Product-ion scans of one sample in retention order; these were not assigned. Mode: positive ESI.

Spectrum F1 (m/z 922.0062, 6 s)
228.8889 (2), 228.8986 (1), 259.9453 (2), 307.1661 (1), 350.9688 (2), 350.9841 (1), 367.3127 (1), 453.9471 (1), 483.3173 (1), 525.9373 (1), 677.9854 (3), 789.9894 (2), 790.0129 (1), 922.0048 (100)

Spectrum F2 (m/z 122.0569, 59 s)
103.9989 (27), 104.0110 (49), 107.0600 (42), 107.0677 (11), 109.9432 (100), 111.0791 (88), 111.0877 (20), 111.9802 (37), 111.9870 (23)

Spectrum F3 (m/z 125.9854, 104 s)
100.5069 (12), 112.0987 (100), 123.1139 (8)

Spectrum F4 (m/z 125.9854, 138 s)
101.0370 (49), 103.0476 (16), 103.0553 (44), 103.0719 (8), 115.9373 (100), 121.9924 (32)

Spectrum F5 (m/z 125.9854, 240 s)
100.9575 (100), 101.1172 (9), 108.9624 (22), 108.9711 (7)

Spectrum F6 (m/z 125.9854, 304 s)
104.6421 (45), 111.5694 (68), 112.8902 (61), 121.7588 (100)

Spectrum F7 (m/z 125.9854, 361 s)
109.0795 (100), 109.0937 (15), 109.1017 (8), 109.1106 (8), 119.0787 (47), 119.0919 (18), 119.1016 (7)

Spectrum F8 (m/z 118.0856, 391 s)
100.1135 (10), 100.1353 (1), 101.1148 (2), 102.0136 (2), 102.0202 (1), 102.0883 (1), 103.0046 (1), 118.0866 (100)

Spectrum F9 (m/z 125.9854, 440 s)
100.9491 (69), 100.9577 (87), 104.9631 (14), 107.8887 (12), 112.0938 (100), 112.1032 (29)

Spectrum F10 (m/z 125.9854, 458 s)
107.0621 (100), 111.6372 (15)

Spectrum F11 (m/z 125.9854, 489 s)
101.5745 (29), 103.5592 (36), 106.0984 (72), 112.1037 (100), 112.1110 (61), 115.2462 (65), 120.5511 (44)

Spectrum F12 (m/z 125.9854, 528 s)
101.6120 (4), 112.0990 (100), 112.1212 (15)

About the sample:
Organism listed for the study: Environmental
MS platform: Agilent 6545 LC/Q-TOF
Treatment: misoprostol
Material: ex vivo human gut microbiome community
Title: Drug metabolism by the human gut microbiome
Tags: Human microbiome, drug metabolism
Accession: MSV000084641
